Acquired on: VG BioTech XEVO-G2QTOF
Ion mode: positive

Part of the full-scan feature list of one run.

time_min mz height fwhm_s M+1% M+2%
1.88 163.041 1.3e2 9 - -
1.89 306.102 3.4e2 3 - -
1.89 186.074 2.2e2 7 - -
1.89 154.051 1.7e2 7 - -
1.89 114.972 1.2e2 6 - -
1.92 168.066 1.8e2 6 - -
1.92 110.061 1.5e2 3 - -
1.92 272.110 1.5e2 4 - -
1.92 154.047 1.4e2 4 - -
1.92 306.097 1.2e2 5 - -
1.93 142.124 4.3e2 5 - -
1.93 171.065 3.2e2 5 - -
1.93 182.987 2.4e2 8 - -
1.93 187.062 1.9e2 6 - -
1.93 364.224 1.2e2 4 - -
1.93 151.037 2.9e2 3 - -
1.93 477.122 2.7e2 10 - -
1.93 346.109 1.5e2 1 - -
1.93 152.054 1.5e2 5 - -
1.94 227.091 1.9e2 8 - -
1.94 267.094 1.6e2 2 - -
1.94 205.066 1.3e2 4 - -
1.94 154.989 1.3e2 7 - -
1.94 182.080 1.3e2 5 - -
1.94 181.050 3.5e2 10 - -
1.94 111.045 1.9e2 2 - -
1.94 111.019 1.6e2 5 - -
1.94 205.075 1.6e2 3 - -
1.94 204.979 1.2e2 4 - -
1.95 171.994 1.6e2 2 - -
1.95 478.123 1.2e2 2 - -
1.95 186.962 1.1e2 8 - -
1.96 178.083 2.8e2 3 - -
1.96 184.984 1.3e2 7 - -
1.96 157.049 1.2e2 11 - -
1.96 146.060 3.6e2 2 - -
1.96 188.092 1.8e2 8 - -
1.96 123.040 1.4e2 4 - -
1.96 242.157 1.4e2 3 - -
1.96 257.114 1.4e2 7 - -
1.96 308.097 1.2e2 4 - -
1.96 253.129 1.1e2 7 - -
1.97 302.086 4.2e2 4 - -
1.97 265.154 3.3e2 4 - -
1.97 291.091 3.2e2 2 - -
1.97 116.053 1.6e2 4 - -
1.97 184.061 1.6e2 3 - -
1.97 208.050 1.3e2 5 - -
1.97 171.028 1.2e2 4 - -
1.98 138.090 4.3e2 3 - -
1.98 170.082 2.2e2 2 - -
1.98 158.566 1.3e2 8 - -
1.98 169.052 1.2e2 4 - -
1.98 97.028 1.2e2 5 - -
1.98 198.079 3.7e2 2 - -
1.98 150.055 1.8e2 4 - -
1.98 450.103 1.6e2 3 - -
1.98 422.208 1.4e2 3 - -
1.98 220.574 1.2e2 3 - -
1.99 137.059 2.1e2 9 - -
1.99 183.066 2.0e2 6 - -
1.99 198.076 1.7e2 6 - -
1.99 132.102 1.6e2 2 - -
1.99 330.120 1.4e2 5 - -
2.00 165.055 3.8e2 7 - -
2.00 128.951 2.5e2 9 - -
2.00 254.158 2.4e2 4 - -
2.00 294.151 1.3e2 5 - -
2.01 182.983 2.7e2 5 - -
2.01 144.104 1.7e2 3 - -
2.01 124.039 1.6e2 7 - -
2.01 164.038 1.5e2 6 - -
2.02 544.240 2.9e2 2 - -
2.02 209.093 2.5e2 5 - -
2.03 306.096 4.1e2 5 - -
2.03 318.039 3.3e2 6 - -
2.03 145.048 3.3e2 6 - -
2.03 351.109 2.5e2 6 - -
2.03 474.106 2.4e2 6 - -
2.03 477.132 2.3e2 7 - -
2.03 113.962 1.6e2 12 - -
2.03 323.114 1.5e2 4 - -
2.06 319.050 3.7e2 5 - -
2.06 229.107 3.5e2 5 - -
2.06 423.142 3.1e2 4 - -
2.06 211.096 1.7e2 5 - -
2.06 181.045 1.6e2 5 - -
2.06 241.160 1.5e2 5 - -
2.06 339.072 1.5e2 4 - -
2.07 127.038 3.1e2 7 - -
2.07 258.096 2.9e2 4 - -
2.07 181.098 2.8e2 5 - -
2.07 258.171 1.8e2 4 - -
2.07 85.027 1.3e2 5 - -
2.07 400.133 1.2e2 5 - -
2.08 158.090 2.6e2 5 - -
2.08 233.980 1.8e2 6 - -
2.08 195.062 1.8e2 5 - -
2.08 239.179 1.7e2 3 - -
2.09 465.130 2.3e2 4 - -
